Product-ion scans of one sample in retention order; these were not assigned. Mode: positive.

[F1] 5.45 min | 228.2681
m/z, Abundance
170.979, 405
209.159, 1000

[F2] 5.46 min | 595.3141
m/z, Abundance
133.097, 157
195.071, 89
229.133, 83
337.270, 122
407.208, 80
437.223, 92
541.058, 83
564.289, 83
593.332, 173
595.309, 1000

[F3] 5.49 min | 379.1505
m/z, Abundance
169.118, 79
304.164, 78
320.201, 88
343.222, 89
343.271, 86
361.275, 83
362.282, 95
368.155, 79
377.239, 108
379.156, 1000

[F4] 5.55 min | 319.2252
m/z, Abundance
99.117, 159
220.027, 93
243.157, 112
264.244, 97
271.202, 89
285.073, 142
290.219, 106
301.027, 125
317.213, 320
319.223, 1000

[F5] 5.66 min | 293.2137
m/z, Abundance
99.961, 46
119.086, 109
151.110, 130
176.887, 46
177.122, 186
221.147, 99
241.159, 51
257.164, 104
275.201, 201
293.210, 1000

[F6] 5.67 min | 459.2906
m/z, Abundance
96.089, 66
175.110, 47
181.118, 52
224.069, 49
268.040, 52
313.131, 75
342.207, 47
367.022, 86
401.045, 56
459.294, 1000

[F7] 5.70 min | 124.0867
m/z, Abundance
84.961, 136
124.087, 1000

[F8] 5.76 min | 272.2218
m/z, Abundance
90.053, 594
95.089, 71
179.008, 24
183.176, 169
272.219, 1000

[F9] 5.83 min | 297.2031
m/z, Abundance
95.048, 125
98.103, 88
123.079, 93
171.103, 73
256.112, 136
257.244, 111
277.172, 85
279.230, 91
295.180, 110
297.206, 1000

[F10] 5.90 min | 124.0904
m/z, Abundance
124.038, 154
124.087, 1000

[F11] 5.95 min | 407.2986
m/z, Abundance
155.106, 58
167.066, 73
183.173, 93
213.135, 77
227.198, 1000
228.206, 207
317.211, 62
346.266, 93
389.297, 88
390.279, 117

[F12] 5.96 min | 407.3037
m/z, Abundance
93.069, 80
227.201, 1000
228.206, 234
258.216, 116
263.061, 77
283.129, 83
301.230, 146
347.181, 74
389.279, 99
390.297, 85

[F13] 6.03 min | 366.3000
m/z, Abundance
88.072, 234
99.115, 210
103.045, 186
106.086, 801
128.060, 223
175.161, 189
280.304, 258
322.314, 282
345.213, 364
366.305, 1000

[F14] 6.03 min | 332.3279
m/z, Abundance
102.050, 116
171.086, 131
175.070, 169
240.271, 209
248.172, 159
271.225, 145
297.238, 131
312.184, 152
312.322, 126
332.333, 1000

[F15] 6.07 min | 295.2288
m/z, Abundance
139.113, 92
167.109, 99
179.143, 708
180.148, 208
232.927, 101
277.216, 1000
278.221, 325
279.190, 117
293.206, 198
295.231, 532

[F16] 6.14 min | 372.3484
m/z, Abundance
95.051, 291
95.081, 161
127.109, 267
161.139, 161
283.258, 1000
284.266, 442
310.308, 302
369.146, 168
370.334, 575
372.351, 737

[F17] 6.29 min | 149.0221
m/z, Abundance
87.046, 115
149.024, 1000

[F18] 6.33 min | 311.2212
m/z, Abundance
162.103, 121
185.045, 112
191.095, 85
194.943, 99
249.219, 121
251.184, 83
275.096, 90
309.176, 114
309.319, 92
311.217, 1000

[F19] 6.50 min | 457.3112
m/z, Abundance
89.062, 75
104.047, 60
127.146, 68
190.989, 62
261.189, 84
291.242, 71
319.261, 64
421.359, 62
441.334, 108
457.312, 1000

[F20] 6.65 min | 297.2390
m/z, Abundance
127.108, 9
150.124, 7
165.129, 12
249.206, 9
257.250, 5
278.219, 6
297.240, 1000

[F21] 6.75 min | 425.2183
m/z, Abundance
151.095, 133
189.159, 68
235.075, 70
281.134, 75
324.321, 153
339.263, 60
347.315, 277
407.343, 56
409.284, 57
425.215, 1000

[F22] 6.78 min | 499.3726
m/z, Abundance
95.084, 71
169.033, 80
185.086, 110
189.095, 97
193.160, 74
355.273, 92
372.133, 74
479.329, 69
497.348, 153
499.377, 1000

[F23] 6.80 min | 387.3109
m/z, Abundance
95.086, 312
113.059, 303
125.125, 264
131.071, 520
136.093, 273
165.160, 299
197.081, 368
350.275, 264
385.315, 377
387.312, 1000

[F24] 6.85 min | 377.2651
m/z, Abundance
99.044, 152
127.110, 129
136.091, 141
185.134, 100
205.049, 107
295.260, 232
296.262, 109
324.160, 101
359.319, 96
377.263, 1000

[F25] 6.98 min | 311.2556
m/z, Abundance
151.152, 7
167.138, 5
194.120, 6
196.226, 6
211.172, 6
259.239, 5
295.243, 5
311.255, 1000

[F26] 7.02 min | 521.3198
m/z, Abundance
185.119, 460
209.128, 168
221.148, 150
265.082, 357
266.089, 128
309.283, 157
409.198, 625
519.329, 152
519.359, 150
521.326, 1000

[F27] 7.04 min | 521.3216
m/z, Abundance
133.083, 187
133.098, 179
193.158, 201
223.139, 211
227.929, 193
311.299, 211
326.212, 174
340.299, 203
409.200, 267
521.323, 1000

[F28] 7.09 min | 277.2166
m/z, Abundance
149.009, 96
151.065, 96
166.086, 1000
167.090, 96
185.080, 119
216.142, 140
236.100, 156
243.117, 108

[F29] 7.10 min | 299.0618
m/z, Abundance
225.040, 130
228.113, 130
257.252, 157
258.271, 125
265.013, 120
269.001, 176
284.032, 144
297.194, 128
297.260, 333
299.063, 1000

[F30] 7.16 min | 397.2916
m/z, Abundance
123.118, 39
163.078, 37
203.179, 37
239.177, 31
296.299, 44
343.184, 30
350.183, 43
378.284, 28
379.325, 26
397.292, 1000

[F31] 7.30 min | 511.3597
m/z, Abundance
95.043, 30
109.102, 28
133.084, 33
165.125, 30
245.144, 42
283.256, 33
331.230, 31
371.252, 28
457.208, 39
511.360, 1000

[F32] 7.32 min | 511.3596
m/z, Abundance
109.102, 31
133.086, 46
163.109, 42
221.134, 34
281.804, 27
283.166, 29
284.272, 38
304.149, 34
509.349, 41
511.361, 1000

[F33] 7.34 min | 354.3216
m/z, Abundance
97.095, 97
117.071, 91
131.086, 109
169.051, 116
187.151, 126
313.294, 334
314.325, 94
331.306, 1000
332.317, 143
354.322, 755

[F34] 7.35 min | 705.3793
m/z, Abundance
263.255, 29
271.147, 29
547.360, 32
585.433, 89
586.431, 73
662.374, 29
702.469, 29
703.446, 57
703.493, 39
705.382, 1000

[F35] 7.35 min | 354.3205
m/z, Abundance
97.047, 162
111.121, 123
131.084, 156
229.199, 130
313.292, 155
314.304, 120
331.302, 1000
332.308, 179
349.318, 176
354.317, 827

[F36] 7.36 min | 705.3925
m/z, Abundance
174.803, 28
279.123, 26
287.160, 29
354.162, 31
585.440, 101
625.488, 50
626.505, 33
703.426, 42
703.492, 33
705.387, 1000

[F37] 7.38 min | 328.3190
m/z, Abundance
107.086, 80
159.010, 76
249.258, 104
250.183, 80
255.111, 76
282.280, 79
326.270, 230
326.365, 82
326.392, 80
328.317, 1000

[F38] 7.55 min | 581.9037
m/z, Abundance
89.060, 389
133.085, 1000
177.113, 888
221.135, 175
313.310, 424
333.187, 278
377.210, 271
573.396, 375
573.889, 361
581.903, 736

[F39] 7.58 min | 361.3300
m/z, Abundance
89.060, 372
107.074, 177
133.085, 393
151.097, 1000
152.103, 248
213.106, 120
269.296, 122
341.299, 219
342.299, 126
361.327, 754

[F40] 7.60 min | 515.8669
m/z, Abundance
133.086, 1000
177.111, 715
245.140, 473
313.308, 441
377.210, 389
395.224, 477
457.309, 382
485.334, 346
507.352, 586
515.867, 301

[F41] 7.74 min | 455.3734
m/z, Abundance
97.098, 343
105.074, 476
107.085, 371
125.099, 469
310.225, 469
326.991, 406
328.085, 1000
418.347, 420
435.257, 378
453.344, 504

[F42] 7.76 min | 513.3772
m/z, Abundance
135.111, 47
189.163, 69
201.161, 55
227.201, 57
313.293, 55
339.300, 55
430.295, 51
495.364, 70
511.394, 58
513.375, 1000

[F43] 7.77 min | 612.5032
m/z, Abundance
95.051, 167
133.089, 206
163.113, 100
177.111, 142
317.165, 117
455.363, 109
595.483, 522
596.485, 101
597.495, 104
612.510, 1000

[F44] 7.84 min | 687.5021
m/z, Abundance
123.122, 15
177.115, 27
217.137, 15
422.384, 14
425.372, 18
443.407, 18
684.559, 24
685.451, 13
685.498, 26
687.501, 1000

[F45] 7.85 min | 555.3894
m/z, Abundance
133.090, 83
135.094, 54
193.158, 51
253.256, 54
309.107, 67
359.302, 63
523.425, 52
535.375, 59
553.861, 55
555.387, 1000

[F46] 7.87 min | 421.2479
m/z, Abundance
89.057, 70
109.099, 85
133.086, 152
175.156, 106
195.127, 218
196.999, 312
309.120, 448
419.323, 84
419.378, 210
421.250, 1000

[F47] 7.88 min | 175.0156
m/z, Abundance
175.015, 1000
175.082, 124

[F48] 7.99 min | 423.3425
m/z, Abundance
101.058, 66
127.117, 75
137.092, 72
153.088, 76
198.145, 82
235.183, 63
248.205, 70
283.171, 76
355.309, 67
423.345, 1000

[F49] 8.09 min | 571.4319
m/z, Abundance
89.059, 466
117.093, 428
133.085, 1000
177.111, 848
221.138, 450
341.342, 294
377.213, 246
421.241, 307
565.389, 586
571.424, 280

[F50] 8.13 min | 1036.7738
m/z, Abundance
99.082, 72
117.089, 111
125.094, 67
131.067, 92
133.085, 226
175.098, 117
177.109, 378
198.223, 65
253.287, 62
1036.768, 1000

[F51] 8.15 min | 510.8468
m/z, Abundance
89.059, 152
133.087, 195
177.114, 231
188.105, 108
199.128, 138
221.140, 174
255.156, 201
333.184, 109
481.273, 108
510.846, 1000

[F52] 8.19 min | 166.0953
m/z, Abundance
107.054, 107
124.087, 500
125.087, 131
125.128, 44
139.050, 156
149.026, 82
166.096, 1000

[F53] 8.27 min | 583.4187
m/z, Abundance
117.090, 53
131.163, 68
181.129, 62
195.101, 187
285.179, 61
301.205, 80
329.212, 63
404.966, 55
581.408, 137
583.419, 1000

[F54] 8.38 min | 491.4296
m/z, Abundance
124.033, 183
133.082, 279
137.097, 178
220.146, 150
239.145, 650
240.142, 178
283.166, 186
457.367, 219
489.218, 178
491.435, 1000

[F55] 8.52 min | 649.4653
m/z, Abundance
165.126, 54
181.120, 79
393.218, 68
467.400, 56
477.354, 52
489.349, 56
507.345, 53
647.453, 54
647.476, 75
649.465, 1000

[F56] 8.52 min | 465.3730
m/z, Abundance
95.088, 1000
151.151, 683
155.067, 878
163.106, 732
172.129, 597
193.107, 610
225.086, 927
269.220, 585
270.193, 658
424.339, 512

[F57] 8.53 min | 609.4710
m/z, Abundance
109.105, 201
137.101, 183
295.190, 242
353.228, 1000
354.235, 301
411.364, 311
437.359, 329
467.371, 988
468.376, 262
607.446, 283

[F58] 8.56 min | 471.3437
m/z, Abundance
115.074, 89
132.090, 77
177.089, 92
215.111, 111
281.102, 79
413.168, 92
454.385, 74
454.449, 84
469.387, 235
471.347, 1000

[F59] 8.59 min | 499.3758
m/z, Abundance
157.106, 136
164.080, 189
168.035, 134
215.101, 146
243.135, 694
244.145, 318
441.296, 204
497.278, 174
497.362, 490
499.374, 1000

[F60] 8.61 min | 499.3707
m/z, Abundance
95.087, 111
181.083, 90
189.093, 137
195.180, 89
243.137, 628
383.197, 109
396.352, 102
497.335, 108
497.372, 304
499.372, 1000

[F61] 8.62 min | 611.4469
m/z, Abundance
123.042, 47
124.087, 64
167.106, 34
194.113, 49
235.120, 33
255.135, 37
311.309, 33
425.366, 37
441.298, 54
611.450, 1000

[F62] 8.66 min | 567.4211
m/z, Abundance
175.133, 48
282.282, 49
328.278, 67
411.373, 52
534.489, 49
548.511, 55
552.502, 67
565.411, 67
565.573, 78
567.422, 1000

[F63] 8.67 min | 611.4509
m/z, Abundance
168.111, 8
277.179, 9
293.180, 8
297.077, 8
311.180, 14
331.154, 8
403.336, 9
411.278, 15
456.368, 8
611.450, 1000

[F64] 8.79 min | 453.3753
m/z, Abundance
137.131, 113
179.180, 84
191.180, 87
203.178, 101
205.199, 90
215.181, 108
255.215, 85
393.357, 289
394.357, 161
453.377, 1000

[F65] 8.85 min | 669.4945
m/z, Abundance
175.147, 26
194.132, 30
195.057, 24
197.076, 24
311.286, 29
355.262, 26
415.232, 29
651.490, 27
667.488, 39
669.492, 1000

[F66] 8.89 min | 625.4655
m/z, Abundance
117.087, 47
177.092, 47
245.922, 45
336.945, 46
343.186, 52
477.992, 69
622.031, 503
623.033, 247
623.464, 146
625.464, 1000

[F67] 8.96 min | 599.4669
m/z, Abundance
117.089, 29
295.186, 25
317.176, 142
345.199, 22
411.361, 1000
412.363, 319
413.372, 44
599.473, 39

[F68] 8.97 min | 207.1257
m/z, Abundance
144.902, 59
148.085, 151
164.147, 36
165.112, 591
166.095, 109
166.117, 88
207.123, 1000

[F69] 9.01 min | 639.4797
m/z, Abundance
121.100, 42
243.102, 44
293.178, 53
295.184, 44
314.853, 58
343.166, 42
446.003, 42
447.294, 54
545.365, 40
639.479, 1000

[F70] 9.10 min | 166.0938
m/z, Abundance
104.077, 29
124.088, 321
125.077, 61
139.100, 24
148.087, 31
166.097, 1000

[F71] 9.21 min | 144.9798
m/z, Abundance
85.037, 193
86.058, 125
102.068, 123
103.049, 125
104.044, 228
121.965, 988
126.093, 132
129.034, 161
131.958, 146
144.981, 1000

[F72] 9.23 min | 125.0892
m/z, Abundance
124.039, 11
124.087, 1000
125.086, 225

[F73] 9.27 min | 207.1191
m/z, Abundance
124.092, 223
125.069, 160
150.070, 273
163.115, 308
165.110, 1000
166.101, 613

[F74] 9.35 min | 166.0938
m/z, Abundance
124.086, 388
125.089, 53
148.087, 60
166.097, 1000

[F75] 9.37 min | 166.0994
m/z, Abundance
82.061, 19
124.085, 188
125.073, 21
148.083, 14
166.098, 1000

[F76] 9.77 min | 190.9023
m/z, Abundance
104.009, 1000
147.018, 169
152.047, 120
174.064, 229

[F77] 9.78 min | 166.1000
m/z, Abundance
84.046, 41
124.086, 125
125.074, 81
125.092, 43
148.089, 67
150.059, 10
166.097, 1000

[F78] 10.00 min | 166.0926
m/z, Abundance
83.052, 160
124.085, 1000
125.086, 258
151.014, 174

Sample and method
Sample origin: Homo sapiens
Instrument: maXis
Preparation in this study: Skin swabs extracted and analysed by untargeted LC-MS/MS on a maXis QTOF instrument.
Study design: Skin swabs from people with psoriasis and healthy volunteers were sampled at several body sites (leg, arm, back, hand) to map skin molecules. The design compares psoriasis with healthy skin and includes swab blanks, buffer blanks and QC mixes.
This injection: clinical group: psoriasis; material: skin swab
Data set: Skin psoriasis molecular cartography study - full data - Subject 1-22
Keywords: Skin, Psoriasis
MassIVE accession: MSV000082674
